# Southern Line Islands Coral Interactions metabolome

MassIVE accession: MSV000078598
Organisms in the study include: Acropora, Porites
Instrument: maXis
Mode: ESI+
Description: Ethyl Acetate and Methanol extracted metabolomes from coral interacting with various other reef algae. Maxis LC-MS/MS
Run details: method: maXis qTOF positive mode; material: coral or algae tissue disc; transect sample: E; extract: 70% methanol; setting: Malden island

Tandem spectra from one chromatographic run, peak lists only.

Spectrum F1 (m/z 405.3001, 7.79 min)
top (>60%)	113.000, 149.061
high (25-60%)	97.078, 119.085, 121.066, 133.095, 134.093, 163.150, 166.980, 169.026, 183.029, 189.001, 225.109, 226.152, 233.159, 237.108, 277.206, 278.061, 288.878, 299.194, 305.135, 306.192, 318.176, 325.266, 331.219, 333.277, 403.273, 403.316

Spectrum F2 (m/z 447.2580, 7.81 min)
top (>60%)	303.189, 315.749, 445.263, 445.320
high (25-60%)	113.058, 123.084, 124.999, 134.982, 135.116, 174.012, 180.095, 193.031, 207.036, 209.016, 222.251, 242.948, 243.112, 263.127, 277.103, 287.135, 291.889, 298.988, 317.250, 323.180, 341.189, 374.127, 381.318, 385.312

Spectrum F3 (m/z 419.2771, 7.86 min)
top (>60%)	417.297, 419.273
high (25-60%)	119.083, 135.082, 137.050, 153.060, 163.117, 163.193, 170.803, 177.124, 195.094, 207.145, 211.154, 212.104, 226.949, 273.139, 279.153, 304.989, 307.853, 309.133, 324.155, 343.152, 361.164, 374.308, 380.176, 389.298, 409.210, 417.356

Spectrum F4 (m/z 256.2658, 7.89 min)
top (>60%)	256.264
high (25-60%)	45.054, 97.064, 102.093, 104.962, 111.981, 115.073, 116.109, 121.100, 123.115, 127.012, 140.950, 142.081, 147.080, 159.154, 161.059, 165.080, 165.992, 171.121, 175.046, 176.936, 188.982, 193.097, 198.923, 199.915, 217.027, 224.244, 236.159

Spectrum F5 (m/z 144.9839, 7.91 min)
top (>60%)	121.967
high (25-60%)	91.058, 103.957, 122.965, 123.962, 131.068, 132.964

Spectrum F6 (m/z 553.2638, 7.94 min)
top (>60%)	551.267
high (25-60%)	123.115, 155.107, 161.135, 227.159, 233.229, 249.110, 251.122, 269.137, 270.124, 275.925, 287.321, 295.122, 307.151, 323.134, 324.169, 348.199, 381.213, 413.299, 427.327, 428.179, 431.269, 431.360, 441.313, 450.770, 523.276, 550.385, 551.350

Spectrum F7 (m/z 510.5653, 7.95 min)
top (>60%)	510.558
high (25-60%)	263.124, 311.134, 335.245, 507.360, 508.317
mid (5-25%)	123.082, 138.070, 147.835, 151.142, 158.973, 170.947, 209.076, 210.077, 223.143, 224.981, 247.204, 255.293, 266.136, 267.156, 275.198, 340.209, 381.174, 409.778, 423.226, 427.323, 492.544, 507.348

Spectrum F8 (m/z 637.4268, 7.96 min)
top (>60%)	637.423
mid (5-25%)	138.061, 159.030, 165.925, 171.100, 226.939, 245.882, 258.012, 307.162, 357.222, 378.320, 393.173, 396.174, 403.205, 420.402, 469.180, 509.262, 525.354, 529.317, 545.373, 546.347, 564.401, 593.118, 605.410, 634.949, 635.140, 635.355, 635.483

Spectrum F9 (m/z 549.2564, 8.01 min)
top (>60%)	263.123, 269.039, 547.394
high (25-60%)	109.102, 110.985, 111.044, 135.081, 137.131, 195.124, 207.098, 252.024, 265.168, 273.095, 289.195, 293.131, 336.992, 351.247, 367.889, 421.250, 442.374, 459.388, 463.231, 483.390, 485.398, 487.334, 502.345, 534.275, 546.387

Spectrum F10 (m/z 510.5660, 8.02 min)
top (>60%)	291.196, 493.565
high (25-60%)	95.086, 122.070, 124.970, 152.082, 157.096, 182.031, 185.100, 200.126, 201.161, 228.084, 254.279, 263.123, 287.313, 298.994, 300.193, 305.238, 310.235, 320.235, 327.207, 389.262, 407.415, 425.312, 472.132, 491.277, 493.529, 508.316

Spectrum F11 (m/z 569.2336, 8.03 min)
top (>60%)	50.015, 105.127, 115.084, 119.087, 121.087, 123.113, 151.051, 153.088, 183.104, 208.111, 211.093, 223.133, 226.958, 237.114, 268.161, 270.130, 286.309, 296.686, 299.142, 300.204, 318.297, 375.253, 398.860, 461.331, 471.829, 507.336, 563.861, 566.312

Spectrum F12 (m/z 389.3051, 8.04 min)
top (>60%)	120.097, 125.104, 149.031, 262.846, 276.110, 312.332, 387.288
high (25-60%)	91.056, 95.086, 100.991, 107.089, 119.085, 121.100, 129.036, 147.075, 147.116, 167.032, 167.987, 199.128, 207.038, 207.095, 304.221, 306.892, 343.195, 359.109, 361.203, 387.389, 389.300

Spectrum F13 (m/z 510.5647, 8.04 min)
top (>60%)	510.560
high (25-60%)	137.101, 281.143, 376.324, 377.236, 447.269
mid (5-25%)	97.062, 183.104, 199.114, 205.030, 220.930, 235.210, 251.118, 254.984, 255.286, 258.273, 261.190, 264.196, 269.172, 298.798, 320.306, 331.299, 344.040, 348.691, 371.206, 376.247, 490.356, 507.326

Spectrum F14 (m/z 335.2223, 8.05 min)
top (>60%)	224.134
high (25-60%)	95.083, 107.085, 113.096, 131.000, 142.048, 149.127, 152.112, 155.082, 167.045, 168.028, 176.114, 178.106, 179.103, 191.056, 191.185, 229.068, 231.091, 249.192, 270.909, 273.721, 274.040, 279.154, 290.158, 307.200, 319.186, 327.193, 333.193

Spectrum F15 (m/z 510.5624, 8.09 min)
top (>60%)	343.192, 510.560
high (25-60%)	109.106, 127.039, 171.100, 174.062, 198.082, 203.136, 205.133, 221.107, 225.082, 235.062, 243.221, 251.090, 251.118, 257.223, 282.324, 283.343, 327.222, 335.223, 336.226, 362.269, 411.306, 493.555, 505.796, 507.331, 508.329, 508.568

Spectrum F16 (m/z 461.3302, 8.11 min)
top (>60%)	459.308, 461.330
high (25-60%)	123.091, 137.059, 137.096, 149.059, 151.075, 193.069, 205.198, 211.099, 215.149, 272.162, 289.202, 291.189, 319.068, 323.084, 331.219, 338.207, 359.909, 364.903, 389.118, 400.257, 405.250, 417.379, 419.378, 426.261, 447.290, 459.440

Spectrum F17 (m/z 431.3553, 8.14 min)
top (>60%)	337.200
high (25-60%)	94.071, 99.040, 123.084, 125.017, 125.057, 147.112, 148.084, 165.093, 182.085, 193.083, 221.081, 232.132, 232.263, 236.134, 243.245, 246.116, 266.118, 287.124, 288.316, 326.167, 348.187, 349.224, 357.233, 360.245, 369.284, 373.311, 429.300

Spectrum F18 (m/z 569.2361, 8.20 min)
top (>60%)	226.955, 569.234
high (25-60%)	115.965, 121.063, 121.105, 135.111, 155.107, 158.958, 219.165, 224.095, 249.155, 275.129, 293.184, 321.169, 325.217, 333.183, 341.219, 349.315, 371.722, 404.309, 441.338, 447.780, 500.337, 504.325, 510.310, 521.371, 565.362, 567.305

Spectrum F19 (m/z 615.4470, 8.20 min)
top (>60%)	145.102, 157.102, 159.116, 403.296
high (25-60%)	108.090, 119.094, 133.098, 147.086, 158.073, 164.151, 190.160, 195.119, 196.118, 207.110, 211.150, 223.146, 247.086, 277.163, 305.135, 305.182, 311.201, 351.229, 359.193, 361.176, 461.320, 473.397, 533.295, 613.385

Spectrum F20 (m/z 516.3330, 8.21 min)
top (>60%)	248.129
high (25-60%)	123.086, 185.084, 190.117, 191.175, 195.099, 202.152, 205.119, 208.065, 211.091, 221.132, 231.121, 249.142, 268.195, 269.742, 287.125, 315.191, 319.179, 321.177, 333.259, 345.235, 349.233, 403.318, 471.356, 478.356, 487.998, 513.354, 513.566

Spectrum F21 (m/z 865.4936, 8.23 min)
top (>60%)	553.258
high (25-60%)	554.256
mid (5-25%)	123.938, 186.123, 226.956, 237.154, 251.144, 253.107, 331.159, 332.322, 335.228, 337.151, 357.291, 404.930, 421.272, 427.463, 435.388, 442.230, 444.191, 487.431, 509.303, 516.338, 517.325, 555.251, 573.403, 590.833, 616.342, 670.495

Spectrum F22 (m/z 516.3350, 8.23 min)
top (>60%)	516.336
high (25-60%)	113.061, 179.066, 202.123, 227.031, 248.126, 256.305, 266.141, 333.157, 344.184, 364.224, 456.311, 513.290
mid (5-25%)	173.022, 187.034, 193.059, 205.045, 285.153, 317.180, 334.295, 351.282, 387.230, 394.750, 401.258, 404.196, 447.380, 471.252, 506.617

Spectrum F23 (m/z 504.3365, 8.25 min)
top (>60%)	198.082, 233.116, 236.134, 332.158, 389.197, 502.316
high (25-60%)	137.059, 161.130, 182.171, 195.074, 221.113, 237.112, 250.721, 279.237, 301.226, 335.150, 335.222, 338.412, 339.673, 355.419, 369.265, 389.240, 391.246, 391.316, 415.206, 429.246, 442.312, 502.385

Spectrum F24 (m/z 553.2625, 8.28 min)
top (>60%)	553.260
high (25-60%)	109.106, 111.120, 147.114, 217.136, 219.064, 230.181, 251.128, 260.975, 265.133, 302.831, 310.204, 323.152, 380.250, 383.244, 502.302, 550.338
mid (5-25%)	136.122, 217.104, 241.038, 267.286, 296.303, 301.146, 321.155, 339.291, 349.329, 391.320, 393.142

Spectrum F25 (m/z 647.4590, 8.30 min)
top (>60%)	335.218
high (25-60%)	263.120, 336.235, 647.461
mid (5-25%)	76.965, 141.073, 164.079, 261.117, 263.166, 265.110, 287.193, 290.874, 294.173, 319.218, 324.822, 329.137, 332.986, 333.284, 336.222, 337.227, 338.101, 349.180, 385.199, 503.141, 505.385, 544.457, 631.063, 644.670

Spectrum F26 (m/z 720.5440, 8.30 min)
top (>60%)	221.177, 266.176
high (25-60%)	164.107, 192.133, 206.160, 220.162, 249.174, 250.177, 267.123, 290.922, 304.135, 316.153, 333.202, 333.276, 335.220, 337.159, 337.197, 406.302, 470.824, 537.130, 539.314
mid (5-25%)	115.075, 364.299, 387.738, 413.266, 473.358, 481.211, 511.294

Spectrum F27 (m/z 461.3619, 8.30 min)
top (>60%)	183.083, 211.088, 335.213, 351.176, 373.342, 389.250, 390.207, 458.225, 459.197, 459.330
high (25-60%)	121.102, 136.085, 145.048, 167.107, 207.090, 223.140, 242.130, 247.148, 251.201, 253.103, 257.077, 277.090, 331.249, 333.288, 346.219, 347.089, 349.173, 445.361

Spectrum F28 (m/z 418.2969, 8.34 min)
top (>60%)	418.299
high (25-60%)	112.991, 125.099, 137.139, 145.816, 167.104, 185.095, 193.050, 217.034, 253.145, 254.133, 261.191, 291.129, 293.105, 298.280, 300.218, 305.093, 307.179, 314.210, 317.205, 332.220, 337.169, 349.169, 361.202, 375.264, 375.322, 391.258, 403.329

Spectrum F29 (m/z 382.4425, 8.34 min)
top (>60%)	382.443
high (25-60%)	187.099, 191.106, 259.139, 313.202
mid (5-25%)	119.081, 121.063, 130.158, 137.104, 173.050, 173.134, 177.164, 179.061, 191.174, 201.133, 219.206, 223.062, 280.210, 282.216, 293.204, 295.198, 297.219, 299.081, 311.172, 315.219, 317.205, 325.267, 333.262

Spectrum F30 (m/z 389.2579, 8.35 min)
top (>60%)	389.253
high (25-60%)	149.024
mid (5-25%)	99.086, 108.090, 138.133, 157.019, 161.098, 177.093, 193.172, 197.050, 199.019, 217.075, 236.119, 247.123, 253.160, 255.131, 302.135, 322.173, 322.712, 325.213, 329.225, 331.218, 345.199, 346.215, 349.199, 361.293, 387.159, 387.209
